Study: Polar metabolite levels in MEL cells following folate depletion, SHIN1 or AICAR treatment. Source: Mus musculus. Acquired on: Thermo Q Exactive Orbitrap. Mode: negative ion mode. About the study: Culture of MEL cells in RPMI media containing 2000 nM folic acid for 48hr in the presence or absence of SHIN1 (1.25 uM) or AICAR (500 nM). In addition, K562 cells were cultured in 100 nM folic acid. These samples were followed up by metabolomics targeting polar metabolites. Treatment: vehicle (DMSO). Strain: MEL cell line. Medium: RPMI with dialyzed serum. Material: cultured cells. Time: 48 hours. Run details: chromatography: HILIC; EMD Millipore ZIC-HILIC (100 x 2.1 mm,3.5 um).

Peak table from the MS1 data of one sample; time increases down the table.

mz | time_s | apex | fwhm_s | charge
172.958 | 345 | 3.9e5 | 20 | -
232.046 | 345 | 2.2e5 | 23 | -
232.924 | 345 | 1.7e5 | 6 | -
277.037 | 345 | 1.7e5 | 9 | -
351.037 | 345 | 1.4e5 | 83 | -
230.035 | 345 | 1.1e5 | 20 | -
154.947 | 345 | 1.0e5 | 9 | -
89.027 | 345 | 7.2e4 | 12 | -
371.047 | 345 | 6.9e4 | 20 | -
380.047 | 346 | 1.9e5 | 58 | -
154.051 | 346 | 1.1e5 | 72 | -
372.970 | 348 | 1.8e5 | 49 | -
371.974 | 348 | 6.1e4 | 36 | -
346.041 | 349 | 2.9e5 | 58 | -
184.061 | 349 | 7.7e4 | 25 | -
270.061 | 353 | 1.4e5 | 63 | -
141.019 | 353 | 1.0e5 | 19 | -
267.098 | 353 | 7.5e4 | 17 | -
316.031 | 355 | 7.7e4 | 56 | -
373.041 | 356 | 4.5e5 | 46 | -
111.020 | 356 | 2.6e5 | 29 | -
171.041 | 356 | 2.1e5 | 17 | -
201.040 | 358 | 9.8e4 | 36 | -
131.090 | 361 | 5.1e5 | 20 | 1
206.067 | 361 | 1.4e5 | 46 | -
88.988 | 362 | 2.7e5 | 10 | -
159.030 | 362 | 2.0e5 | 25 | -
267.073 | 364 | 9.1e4 | 22 | -
112.988 | 365 | 8.0e5 | 9 | -
261.061 | 366 | 2.2e5 | 33 | -
133.014 | 368 | 8.8e5 | 23 | -
105.019 | 368 | 5.9e5 | 9 | -
325.041 | 368 | 2.6e5 | 53 | -
368.047 | 369 | 2.1e5 | 27 | -
394.051 | 369 | 1.1e5 | 29 | -
280.030 | 369 | 7.8e4 | 22 | -
167.994 | 369 | 6.3e4 | 43 | -
141.019 | 371 | 3.4e5 | 22 | -
237.025 | 371 | 1.8e5 | 42 | -
348.062 | 371 | 1.3e5 | 17 | -
275.088 | 371 | 1.0e5 | 20 | -
91.028 | 371 | 7.7e4 | 81 | -
327.056 | 371 | 6.6e4 | 40 | -
85.029 | 372 | 8.5e5 | 32 | 1
102.019 | 372 | 5.3e5 | 27 | -
391.032 | 372 | 5.3e5 | 24 | -
90.028 | 372 | 3.6e5 | 81 | -
201.023 | 372 | 3.6e5 | 53 | -
189.004 | 372 | 3.6e5 | 29 | 1
411.041 | 372 | 3.5e5 | 33 | 1
83.014 | 372 | 2.8e5 | 27 | -
377.054 | 372 | 2.5e5 | 14 | -
353.036 | 372 | 1.8e5 | 39 | -
194.991 | 372 | 1.8e5 | 24 | -
390.067 | 372 | 9.6e4 | 32 | -
437.037 | 372 | 9.5e4 | 16 | -
369.007 | 372 | 9.4e4 | 16 | -
118.998 | 372 | 9.2e4 | 78 | -
295.030 | 372 | 7.0e4 | 24 | -
349.058 | 374 | 5.6e5 | 19 | 1
185.020 | 374 | 3.5e5 | 62 | -
231.014 | 374 | 2.8e5 | 52 | -
275.057 | 374 | 2.6e5 | 17 | 1
198.040 | 374 | 2.1e5 | 85 | -
390.035 | 374 | 1.5e5 | 20 | -
112.012 | 374 | 1.2e5 | 26 | -
429.052 | 374 | 1.2e5 | 30 | -
319.030 | 374 | 1.1e5 | 87 | -
217.016 | 374 | 9.3e4 | 14 | -
96.009 | 374 | 6.9e4 | 56 | -
320.067 | 374 | 6.5e4 | 9 | -
163.031 | 374 | 6.4e4 | 43 | -
226.996 | 375 | 7.9e5 | 26 | 1
364.052 | 375 | 3.5e5 | 30 | -
174.012 | 375 | 2.8e5 | 35 | -
165.040 | 375 | 2.5e5 | 97 | -
374.036 | 375 | 2.5e5 | 36 | -
281.014 | 375 | 1.1e5 | 24 | -
390.048 | 375 | 9.0e4 | 27 | -
321.063 | 376 | 3.8e5 | 20 | -
247.062 | 376 | 1.9e5 | 14 | -
409.043 | 376 | 1.5e5 | 22 | -
381.048 | 376 | 1.1e5 | 26 | -
410.057 | 376 | 8.6e4 | 29 | -
321.046 | 376 | 8.3e4 | 26 | -
292.030 | 376 | 7.8e4 | 33 | -
256.019 | 376 | 7.7e4 | 43 | -
175.013 | 376 | 7.0e4 | 24 | -
433.079 | 376 | 6.2e4 | 65 | -
383.046 | 378 | 8.5e5 | 24 | 1
221.030 | 378 | 6.8e5 | 6 | -
413.057 | 378 | 6.5e5 | 6 | -
319.047 | 378 | 2.1e5 | 7 | -
149.045 | 378 | 1.6e5 | 7 | -
381.031 | 378 | 1.3e5 | 29 | -
148.033 | 378 | 1.0e5 | 33 | -
134.047 | 378 | 9.9e4 | 20 | -
412.073 | 378 | 8.4e4 | 33 | -
382.062 | 378 | 6.3e4 | 23 | -
230.035 | 378 | 6.0e4 | 17 | -
362.041 | 379 | 2.8e5 | 26 | -
337.041 | 379 | 2.6e5 | 46 | -
421.043 | 379 | 1.5e5 | 9 | -
203.082 | 379 | 1.2e5 | 20 | -
233.047 | 379 | 8.5e4 | 53 | -
303.053 | 379 | 7.4e4 | 13 | -
351.020 | 379 | 7.0e4 | 35 | -
162.012 | 379 | 6.4e4 | 48 | -
288.041 | 381 | 4.5e5 | 13 | -
307.047 | 381 | 2.8e5 | 14 | -
221.012 | 381 | 2.1e5 | 9 | -
232.924 | 381 | 1.5e5 | 10 | -
243.014 | 381 | 1.5e5 | 36 | -
357.056 | 381 | 1.2e5 | 35 | -
401.058 | 381 | 9.6e4 | 26 | -
153.067 | 382 | 1.3e5 | 17 | -
148.043 | 382 | 8.7e4 | 20 | -
229.082 | 384 | 3.8e5 | 43 | 1
209.030 | 384 | 1.7e5 | 48 | -
373.062 | 384 | 1.1e5 | 36 | -
202.024 | 384 | 6.7e4 | 39 | -
401.101 | 384 | 6.6e4 | 16 | -
335.042 | 385 | 7.7e5 | 65 | 1
236.004 | 385 | 5.3e5 | 70 | -
124.004 | 385 | 3.2e5 | 59 | -
115.999 | 385 | 1.2e5 | 81 | -
141.006 | 385 | 1.0e5 | 66 | -
373.106 | 385 | 7.6e4 | 12 | -
217.083 | 385 | 6.0e4 | 16 | -
154.057 | 387 | 2.8e5 | 22 | -
334.046 | 387 | 2.0e5 | 58 | -
234.033 | 387 | 1.1e5 | 74 | 1
308.026 | 387 | 1.1e5 | 43 | -
90.971 | 388 | 1.2e5 | 107 | -
260.046 | 395 | 5.1e5 | 38 | -
157.062 | 395 | 4.2e5 | 16 | 1
89.022 | 395 | 7.3e4 | 48 | -
139.051 | 397 | 2.6e5 | 16 | -
115.020 | 397 | 1.1e5 | 45 | -
192.998 | 397 | 7.1e4 | 51 | -
212.067 | 398 | 4.5e5 | 15 | 1
425.057 | 400 | 7.7e4 | 64 | -
222.098 | 402 | 2.0e5 | 16 | -
266.998 | 402 | 1.0e5 | 90 | -
362.053 | 407 | 3.0e5 | 20 | -
309.046 | 408 | 2.2e5 | 44 | -
199.036 | 408 | 1.7e5 | 63 | -
253.031 | 408 | 1.3e5 | 32 | -
354.067 | 408 | 9.5e4 | 51 | -
221.030 | 410 | 2.7e5 | 4 | -
146.017 | 410 | 2.0e5 | 128 | -
361.057 | 410 | 9.8e4 | 15 | -
319.047 | 411 | 1.5e5 | 6 | -
413.057 | 411 | 1.1e5 | 9 | -
333.062 | 411 | 1.0e5 | 21 | -
291.052 | 411 | 9.9e4 | 7 | -
260.058 | 411 | 6.6e4 | 7 | -
334.058 | 414 | 3.6e5 | 19 | -
243.062 | 414 | 1.1e5 | 36 | -
279.052 | 416 | 6.2e4 | 29 | -
228.051 | 417 | 1.1e5 | 59 | -
248.002 | 417 | 7.3e4 | 33 | -
198.954 | 419 | 9.4e4 | 132 | -
99.006 | 421 | 2.2e5 | 40 | -
221.030 | 421 | 1.7e5 | 8 | -
208.010 | 421 | 1.3e5 | 31 | -
134.046 | 426 | 7.1e5 | 15 | 1
215.067 | 426 | 1.1e5 | 16 | -
305.099 | 426 | 1.0e5 | 15 | -
277.084 | 426 | 6.0e4 | 9 | -
278.068 | 426 | 5.9e4 | 13 | -
238.019 | 428 | 8.9e4 | 13 | -
212.004 | 428 | 7.8e4 | 20 | -
201.025 | 431 | 8.1e5 | 21 | -
141.017 | 431 | 4.8e5 | 31 | -
300.036 | 431 | 4.7e5 | 58 | -
155.001 | 431 | 4.0e5 | 72 | -
217.003 | 431 | 3.7e5 | 15 | -
174.992 | 431 | 3.5e5 | 24 | -
132.982 | 431 | 2.8e5 | 32 | -
117.004 | 431 | 1.5e5 | 45 | -
242.015 | 431 | 1.2e5 | 25 | -
224.004 | 431 | 1.1e5 | 25 | -
203.023 | 431 | 6.5e4 | 13 | -
302.051 | 433 | 3.4e5 | 18 | -
258.061 | 435 | 6.1e5 | 11 | -
300.072 | 435 | 5.6e5 | 14 | -
286.056 | 435 | 3.7e5 | 14 | -
364.088 | 435 | 3.5e5 | 9 | -
259.056 | 435 | 2.7e5 | 24 | -
301.038 | 435 | 1.1e5 | 18 | -
260.040 | 438 | 8.9e5 | 14 | -
132.030 | 438 | 8.9e5 | 11 | -
74.025 | 438 | 7.7e5 | 9 | -
397.039 | 438 | 7.4e5 | 9 | -
146.046 | 438 | 7.1e5 | 9 | -
335.062 | 438 | 6.6e5 | 11 | -
293.051 | 438 | 6.2e5 | 11 | -
125.996 | 438 | 6.2e5 | 11 | -
217.035 | 438 | 5.8e5 | 14 | -
